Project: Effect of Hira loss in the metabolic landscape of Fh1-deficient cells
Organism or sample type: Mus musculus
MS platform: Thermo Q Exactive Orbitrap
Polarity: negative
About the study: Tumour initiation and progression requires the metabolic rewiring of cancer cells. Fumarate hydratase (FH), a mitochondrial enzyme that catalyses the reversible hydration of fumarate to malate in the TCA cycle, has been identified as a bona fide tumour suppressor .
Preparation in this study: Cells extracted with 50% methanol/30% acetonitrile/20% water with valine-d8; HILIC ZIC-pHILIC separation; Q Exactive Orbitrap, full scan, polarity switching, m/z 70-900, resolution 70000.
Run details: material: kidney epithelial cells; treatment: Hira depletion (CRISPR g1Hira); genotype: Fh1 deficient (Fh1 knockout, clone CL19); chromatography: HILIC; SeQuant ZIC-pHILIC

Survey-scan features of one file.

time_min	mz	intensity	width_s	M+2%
3.19	224.763	7.7e4	22	-
3.21	112.052	5.9e5	7	-
3.21	82.954	5.1e5	3	-
3.21	216.088	2.0e5	21	-
3.23	128.030	2.1e5	21	-
3.25	190.037	9.9e4	9	-
3.27	84.951	4.8e5	8	-
3.27	128.039	2.0e5	23	-
3.27	256.920	1.9e5	7	-
3.27	199.073	9.1e4	8	-
3.27	361.968	8.0e4	29	-
3.29	112.052	8.4e5	7	-
3.29	181.051	7.7e5	10	-
3.29	196.029	2.4e5	10	-
3.29	150.017	1.9e5	30	-
3.29	167.054	9.5e4	10	-
3.35	125.900	1.2e5	12	-
3.37	379.979	2.2e5	48	-
3.37	89.031	7.6e4	8	-
3.39	242.035	2.2e5	10	-
3.39	211.009	1.8e5	13	-
3.39	411.091	1.2e5	23	-
3.39	125.025	1.0e5	21	-
3.39	173.082	7.8e4	13	-
3.41	115.021	4.2e5	12	-
3.41	235.073	1.2e5	10	-
3.41	322.041	1.1e5	10	-
3.41	192.002	1.1e5	7	-
3.41	336.899	8.4e4	14	-
3.42	269.980	2.7e5	12	-
3.42	252.885	2.5e5	36	-
3.42	133.032	1.6e5	9	-
3.42	244.064	1.3e5	8	-
3.42	172.062	1.2e5	8	-
3.42	271.976	1.2e5	10	-
3.42	114.024	1.1e5	7	-
3.42	419.012	1.1e5	25	-
3.42	201.041	7.9e4	51	-
3.44	288.987	9.6e5	12	10
3.44	298.990	3.9e5	8	-
3.44	192.998	3.5e5	14	-
3.44	315.097	2.6e5	12	-
3.44	222.045	2.5e5	9	-
3.44	343.064	2.4e5	20	-
3.44	348.954	2.1e5	9	-
3.44	366.964	2.0e5	10	-
3.44	461.161	1.7e5	19	-
3.44	232.925	1.6e5	8	-
3.44	217.053	1.4e5	14	-
3.44	170.102	1.2e5	27	-
3.46	215.057	4.9e5	52	-
3.46	287.990	2.7e5	9	-
3.46	128.030	2.3e5	20	-
3.46	148.062	2.0e5	10	-
3.46	312.973	1.4e5	14	-
3.46	262.145	1.3e5	14	-
3.46	325.185	1.2e5	31	-
3.46	353.116	1.1e5	9	-
3.46	208.935	9.7e4	10	-
3.46	127.052	9.4e4	19	-
3.46	169.066	9.0e4	8	-
3.46	255.088	8.8e4	26	-
3.48	129.092	1.0e6	50	-
3.48	147.045	8.0e5	10	-
3.48	184.062	6.0e5	76	-
3.48	351.133	2.6e5	9	-
3.48	375.161	2.2e5	10	-
3.48	296.115	1.9e5	23	-
3.48	165.069	1.5e5	8	-
3.48	115.921	1.5e5	9	-
3.48	141.003	1.2e5	22	-
3.48	95.025	1.1e5	6	-
3.48	192.067	1.0e5	10	-
3.48	140.036	9.4e4	31	-
3.48	204.065	9.2e4	7	-
3.48	137.987	8.4e4	15	-
3.48	344.151	8.2e4	19	-
3.50	136.992	6.0e5	67	-
3.50	233.084	3.9e5	8	-
3.50	80.965	3.7e5	84	-
3.50	306.059	3.6e5	10	-
3.50	230.115	1.6e5	10	-
3.50	172.993	1.5e5	28	-
3.50	189.058	1.4e5	7	-
3.50	408.142	1.4e5	7	-
3.50	167.054	1.3e5	19	-
3.50	232.088	1.2e5	6	-
3.50	244.119	1.0e5	16	-
3.50	324.987	1.0e5	12	-
3.50	416.015	9.8e4	8	-
3.50	189.077	9.3e4	7	-
3.50	245.067	9.3e4	12	-
3.50	322.989	8.3e4	10	-
3.50	178.844	7.9e4	5	-
3.52	372.106	3.7e5	10	-
3.52	78.919	2.1e5	73	-
3.52	243.063	1.6e5	9	-
3.52	229.083	1.2e5	12	-
3.52	203.068	1.2e5	13	-
3.52	275.093	9.9e4	12	-
3.52	300.146	9.1e4	9	-
3.54	204.088	1.3e5	13	-
3.54	172.001	1.2e5	20	-
3.54	161.063	8.9e4	9	-
3.54	330.172	8.1e4	8	-
3.54	191.020	7.9e4	35	-
3.56	210.045	4.0e5	17	-
3.56	342.087	1.4e5	9	-
3.56	270.099	1.1e5	17	-
3.56	317.018	1.1e5	10	-
3.56	140.011	8.9e4	15	-
3.56	238.044	8.2e4	8	-
3.56	245.078	8.1e4	7	-
3.58	239.040	3.0e5	10	-
3.58	210.077	1.1e5	15	-
3.58	264.109	1.0e5	7	-
3.58	136.070	9.8e4	10	-
3.58	510.247	9.7e4	16	-
3.58	79.956	7.9e4	14	-
3.60	303.998	1.8e5	49	-
3.62	320.012	9.0e4	12	-
3.64	156.964	3.7e5	9	-
3.64	80.917	2.4e5	50	-
3.64	219.164	8.8e4	8	-
3.66	125.900	1.5e5	15	-
3.68	80.965	2.9e5	10	-
3.68	303.001	2.1e5	46	-
3.68	257.078	1.8e5	44	-
3.70	268.947	2.6e5	8	-
3.70	156.989	2.6e5	9	-
3.70	219.186	8.2e4	10	-
3.70	346.924	8.1e4	6	-
3.71	235.040	1.3e5	12	-
3.71	83.025	8.4e4	14	-
3.73	125.900	1.2e5	9	-
3.73	79.956	1.0e5	24	-
3.75	166.062	9.1e4	17	-
3.75	226.084	8.3e4	15	-
3.77	199.134	8.7e4	29	-
3.79	236.954	1.1e5	14	-
3.79	193.072	7.6e4	10	-
3.81	152.003	1.1e5	16	-
3.81	356.172	1.0e5	14	-
3.81	106.041	1.0e5	6	-
3.81	137.025	8.8e4	19	-
3.83	273.077	3.6e5	9	-
3.83	300.121	8.0e4	14	-
3.85	235.954	1.0e6	14	-
3.85	313.932	4.1e5	15	-
3.85	80.965	2.9e5	10	-
3.87	444.200	7.2e5	15	-
3.87	130.082	1.3e5	16	-
3.87	222.765	1.2e5	21	-
3.87	224.763	8.2e4	24	-
3.89	247.094	1.5e5	10	-
3.89	125.900	1.2e5	34	-
3.91	130.091	5.2e5	10	-
3.91	213.013	4.4e5	15	-
3.91	130.094	2.6e5	9	-
3.91	236.060	1.2e5	10	-
3.93	73.029	4.9e5	32	-
3.93	130.082	3.2e5	15	-
3.93	317.079	2.1e5	38	-
3.93	191.031	1.8e5	12	-
3.93	449.179	1.4e5	13	-
3.93	317.125	7.8e4	12	-
3.95	183.083	6.5e5	5	-
3.95	129.033	3.9e5	9	-
3.95	280.079	3.2e5	13	-
3.95	131.085	1.7e5	17	-
3.95	175.062	1.4e5	7	-
3.95	325.157	1.4e5	16	-
3.95	93.009	1.2e5	12	-
3.95	418.188	9.2e4	9	-
3.95	202.073	8.2e4	9	-
3.97	111.020	7.2e5	5	-
3.97	550.213	1.9e5	18	-
3.97	701.236	8.4e4	7	-
3.97	327.997	7.8e4	17	-
3.97	149.061	7.6e4	5	-
3.99	127.997	2.7e5	7	-
3.99	158.083	2.4e5	41	-
4.00	128.030	1.0e6	8	-
4.00	129.033	7.8e5	10	-
4.00	128.042	5.5e5	14	-
4.00	240.088	2.4e5	86	-
4.00	128.026	1.8e5	9	-
4.00	128.046	1.6e5	13	-
4.00	82.030	1.5e5	21	-
4.00	141.075	1.2e5	133	-
4.00	132.868	9.5e4	9	-
4.00	366.168	7.7e4	15	-
4.02	279.060	9.5e5	16	-
4.02	379.979	3.0e5	18	-
4.02	430.085	1.1e5	10	-
4.04	303.001	3.2e5	17	-
4.04	303.998	2.5e5	18	-
4.04	510.247	1.6e5	14	-
4.04	297.010	1.6e5	10	-
4.04	122.033	1.2e5	5	-
4.04	177.092	1.0e5	173	-
4.04	196.098	8.9e4	13	-
4.04	199.073	8.7e4	12	-
4.04	391.049	8.3e4	8	-
4.06	138.020	9.0e5	219	-
4.06	150.017	4.4e5	15	-
4.06	80.965	3.0e5	9	-
4.06	282.099	2.1e5	152	-
4.06	490.149	2.1e5	16	-
4.06	299.008	1.2e5	15	-
4.06	133.087	1.1e5	181	-
4.06	312.729	9.4e4	9	-
4.06	240.019	9.1e4	17	-
4.06	88.004	7.8e4	13	-
4.08	128.028	2.9e5	15	-
4.08	78.919	2.4e5	35	-
4.08	128.024	1.6e5	13	-
4.08	270.099	1.1e5	44	-
4.08	223.134	1.1e5	14	-
4.08	93.001	9.9e4	83	-
4.10	126.905	8.4e5	9	-
4.10	227.961	2.4e5	15	-
4.10	340.128	1.7e5	17	-
4.10	215.838	9.2e4	7	-
4.10	221.151	8.4e4	49	-
4.12	185.093	1.2e5	15	-
4.12	145.014	1.0e5	30	-
4.12	314.728	1.0e5	13	-
4.16	140.987	3.5e5	12	-
4.18	165.077	1.3e5	15	-
4.18	219.165	8.8e4	9	-
4.24	253.051	3.3e5	15	-
4.24	189.088	2.3e5	19	-
4.24	166.062	8.9e4	10	-
4.24	120.046	8.3e4	48	-
4.24	292.116	7.6e4	12	-
4.25	116.072	5.7e5	16	-
4.25	208.029	5.3e5	19	-
4.25	130.082	2.5e5	8	-
4.25	130.051	1.3e5	5	-
4.25	307.167	1.2e5	36	-
4.25	168.059	9.5e4	51	-
4.25	252.136	7.6e4	17	-
4.27	178.072	3.5e5	13	-
4.27	109.041	2.2e5	92	-
4.27	195.045	1.9e5	13	-
4.27	106.041	1.5e5	8	-
4.27	167.054	1.2e5	59	-
4.27	83.025	1.1e5	8	-
4.27	344.151	7.6e4	35	-
4.29	126.020	2.5e5	19	-
4.29	130.092	2.4e5	14	-
4.29	222.792	2.0e5	107	-
4.29	325.157	1.4e5	21	-
4.29	139.052	9.4e4	28	-
4.29	127.051	8.5e4	50	-
4.31	381.204	5.1e5	15	-
4.31	304.053	3.6e5	13	-
4.31	130.083	3.4e5	12	-
4.31	130.083	2.6e5	10	-
4.31	220.793	1.5e5	40	-
4.31	130.094	1.1e5	15	-
4.33	144.030	4.1e5	19	-
4.33	328.156	2.6e5	23	-
4.33	224.791	1.5e5	34	-
4.35	74.025	4.2e5	23	-
4.35	130.093	3.1e5	14	-
4.35	342.135	2.4e5	20	-
4.35	386.183	2.2e5	55	-
4.35	215.093	1.4e5	58	-
4.35	146.052	1.3e5	20	-
4.35	194.119	1.3e5	54	-
4.35	275.093	1.2e5	15	-
4.35	93.009	1.1e5	15	-
4.35	341.176	1.1e5	13	-
4.35	233.078	1.0e5	15	-
4.35	191.020	9.7e4	97	-
4.35	79.956	8.7e4	62	-
4.35	237.092	7.5e4	78	-
4.37	71.014	3.5e5	16	-
4.37	317.140	1.1e5	16	-
4.37	125.900	1.1e5	44	-
4.37	321.012	9.4e4	22	-
4.37	361.039	9.4e4	16	-
4.37	143.046	8.7e4	16	-
4.37	314.141	7.8e4	16	-
4.39	116.035	8.2e5	22	-
4.39	296.074	1.7e5	13	-
4.39	104.035	1.7e5	20	-
4.39	132.868	1.1e5	30	-
4.39	315.003	7.6e4	9	-
4.41	129.092	1.0e6	9	-
4.41	380.132	7.7e4	10	-
4.43	146.041	1.1e5	10	-
4.45	320.012	7.7e5	19	-
4.45	148.050	1.5e5	28	-
4.45	267.074	9.0e4	13	-
4.45	313.005	8.6e4	10	-
4.45	176.003	8.2e4	19	-
4.47	397.989	1.0e5	15	-
4.49	130.096	1.1e5	162	-
4.53	176.818	1.2e5	31	-
4.55	80.917	2.4e5	30	-
4.55	244.120	9.8e4	126	-
4.55	180.813	7.9e4	37	-
4.56	192.034	5.0e5	19	-
4.56	319.077	3.2e5	14	-
4.56	359.133	2.6e5	19	-
4.56	399.987	2.2e5	16	-
4.56	100.041	1.9e5	26	-
4.56	137.025	1.6e5	29	-
4.56	149.043	1.6e5	10	-
4.56	219.099	1.6e5	23	-
4.56	199.098	1.1e5	164	-
4.56	173.082	1.1e5	49	-
4.56	530.256	7.7e4	12	-
4.58	136.992	5.8e5	135	-
4.58	73.029	4.7e5	34	-
4.58	324.006	3.0e5	15	-
4.58	178.816	1.5e5	40	-
4.58	266.063	1.2e5	16	-
4.58	337.088	1.1e5	15	-
4.58	155.002	9.9e4	118	-
4.58	219.186	8.5e4	20	-
4.60	203.068	7.9e5	17	-
4.60	194.906	3.5e5	112	-
4.60	323.009	3.4e5	15	-
4.60	173.057	1.9e5	20	-
4.60	172.001	9.9e4	114	-
4.60	282.994	9.8e4	19	-
4.60	121.041	8.3e4	104	-
4.60	115.921	7.7e4	37	-
4.62	366.000	1.3e5	20	-
4.62	188.037	9.1e4	22	-
4.62	225.025	8.1e4	12	-
4.64	444.200	3.2e5	30	-
4.64	461.161	1.5e5	68	-
4.64	272.884	8.4e4	48	-
4.64	103.040	7.7e4	154	-
4.64	284.992	7.7e4	17	-
4.66	121.051	4.2e5	14	-
4.66	80.965	3.5e5	49	-
4.70	172.993	1.6e5	46	-
4.72	73.029	4.5e5	83	-
4.72	249.150	1.2e5	174	-
4.74	411.091	1.6e5	105	-
4.78	167.054	8.9e4	9	-
4.82	106.041	9.8e4	9	-
4.84	392.127	9.9e4	19	-
4.86	225.065	2.1e5	16	-
4.88	115.004	9.0e5	14	-
4.88	377.049	8.0e5	15	-
4.88	256.094	8.8e4	21	-
4.90	414.171	7.5e5	15	-
4.90	225.056	2.2e5	29	-
4.90	429.155	1.4e5	12	-
4.90	625.260	1.4e5	14	-
4.90	116.051	8.2e4	16	-
4.93	219.165	8.7e4	20	-
4.95	412.075	1.2e5	65	-
4.95	125.900	1.1e5	9	-
4.99	113.036	5.8e5	11	-
5.03	330.991	3.4e5	25	-
5.03	116.929	2.0e5	118	-
5.05	113.036	6.5e5	16	-
5.05	228.019	3.3e5	21	-
5.11	125.900	1.1e5	20	-
5.13	219.187	8.6e4	28	-
5.15	309.060	1.1e5	12	-
5.21	180.034	3.0e5	22	-
5.23	214.022	8.2e4	19	-
5.25	354.000	1.6e5	22	-
5.29	146.083	1.9e5	21	-
5.33	233.078	2.0e5	41	-
5.34	145.062	1.1e5	41	-
5.38	167.054	9.1e4	5	-
5.40	210.077	1.1e5	43	-
5.40	83.025	8.2e4	9	-
5.42	243.063	5.8e5	15	-
5.42	152.996	2.1e5	36	-
5.42	355.099	1.6e5	95	-
5.44	215.024	4.7e5	22	-
5.44	261.114	9.1e4	62	-
5.44	344.065	8.3e4	53	-
5.44	167.054	8.1e4	13	-
5.46	116.080	2.1e5	15	-
5.46	283.078	1.4e5	25	-
5.46	116.068	1.3e5	8	-
5.46	111.009	8.7e4	160	-
5.46	219.187	8.5e4	10	-
5.48	118.051	2.8e5	123	-
5.48	125.900	1.0e5	13	-
5.50	79.956	1.0e5	26	-
5.54	269.104	3.1e5	41	-
5.54	203.057	1.2e5	147	-
5.54	262.145	9.8e4	76	-
5.54	260.130	8.6e4	57	-
5.56	377.143	3.2e5	142	-
5.56	173.057	1.8e5	35	-
5.56	210.932	9.1e4	21	-
